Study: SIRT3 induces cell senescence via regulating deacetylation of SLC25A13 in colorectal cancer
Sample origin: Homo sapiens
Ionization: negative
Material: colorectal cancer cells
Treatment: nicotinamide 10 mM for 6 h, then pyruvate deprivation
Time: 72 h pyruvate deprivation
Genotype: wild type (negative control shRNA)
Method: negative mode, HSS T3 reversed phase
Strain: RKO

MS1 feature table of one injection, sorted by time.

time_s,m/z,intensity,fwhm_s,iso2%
563,400.1895,2.1e6,5,-
563,463.1851,3.9e5,5,-
563,578.1577,1.9e5,4,-
563,207.0647,1.7e5,4,-
564,204.0651,4.7e5,4,-
564,414.1662,3.4e5,5,-
564,502.2210,3.2e5,7,-
564,317.1161,2.9e5,5,-
564,288.1261,2.4e5,4,-
564,474.1108,2.0e5,5,-
564,449.0771,1.7e5,6,-
565,397.1761,1.2e6,5,-
565,373.0823,1.1e6,8,-
565,273.1234,7.4e5,7,-
565,414.0961,6.6e5,7,-
565,703.2086,6.4e5,6,-
565,93.0075,5.5e5,155,-
565,681.2970,5.2e5,5,-
565,451.0249,4.5e5,6,-
565,436.0776,3.6e5,7,-
565,323.1057,3.3e5,7,-
565,305.0950,3.1e5,6,-
565,345.1835,2.9e5,8,-
565,492.0278,2.5e5,6,-
565,453.0254,2.3e5,8,-
565,177.0765,2.1e5,64,-
565,406.1425,2.1e5,7,-
565,365.1655,2.0e5,5,-
565,450.0163,1.8e5,6,-
566,189.1116,5.3e5,6,-
566,257.0954,4.7e5,5,-
566,496.0225,4.6e5,6,-
566,228.0322,3.7e5,7,-
566,164.0336,3.5e5,7,-
566,366.1323,3.1e5,5,-
566,419.0879,2.3e5,7,-
567,303.1372,7.6e5,5,-
567,196.0600,2.3e5,7,-
567,618.3038,1.8e5,7,-
568,422.1375,1.2e6,5,-
568,241.0716,7.8e5,7,-
568,332.2178,4.9e5,4,-
568,573.2940,4.2e5,7,-
568,175.0959,1.9e5,7,-
569,157.0852,2.9e5,69,-
569,475.1593,2.0e5,6,-
570,448.1531,2.0e6,5,-
570,1038.0179,8.3e5,5,-
570,125.0953,6.2e5,5,-
571,209.0780,9.3e5,5,-
571,568.3328,2.3e5,4,-
571,273.1331,2.0e5,8,-
571,105.0439,1.8e5,143,-
571,157.0601,1.7e5,160,-
572,498.2263,4.5e5,5,-
572,473.1435,2.7e5,5,-
572,155.0695,2.0e5,14,-
572,154.0128,1.9e5,22,-
572,343.2113,1.8e5,12,-
573,459.1643,2.4e5,9,-
573,133.0389,1.8e5,105,-
574,333.0902,1.6e6,6,-
574,401.0763,5.2e5,8,-
574,163.0383,2.8e5,18,-
574,196.0712,2.0e5,102,-
575,574.2781,3.8e5,18,-
575,379.0957,1.6e5,9,-
576,542.2156,1.0e6,7,-
576,253.1434,1.6e5,4,-
577,214.1434,1.3e6,6,-
577,215.0335,2.0e5,6,-
578,117.0174,1.8e6,58,-
578,193.0490,4.1e5,7,-
578,247.0211,3.7e5,6,-
578,221.0806,2.5e5,4,-
578,149.0589,2.1e5,6,-
579,134.0453,2.1e6,59,-
579,337.1215,7.6e5,4,-
579,207.8352,1.9e5,45,-
580,1029.0116,1.9e5,4,-
580,267.0861,1.8e5,6,-
581,243.8981,3.0e5,42,-
581,473.1433,3.0e5,6,-
581,421.0346,2.7e5,29,-
582,243.1225,2.7e5,8,-
582,94.0028,1.7e5,73,-
583,207.0106,6.1e5,26,-
583,123.0545,4.1e5,155,-
583,91.0283,3.4e5,21,-
583,284.1491,2.8e5,4,-
583,343.2037,2.6e5,6,-
583,475.1594,2.5e5,10,-
583,459.1646,1.6e5,4,-
584,249.0215,3.0e5,5,-
584,269.1206,2.6e5,59,-
585,454.1096,1.2e6,6,-
585,144.0549,2.2e5,7,-
585,514.1633,1.7e5,5,-
586,199.0960,4.9e5,9,-
587,371.0579,2.1e6,26,-
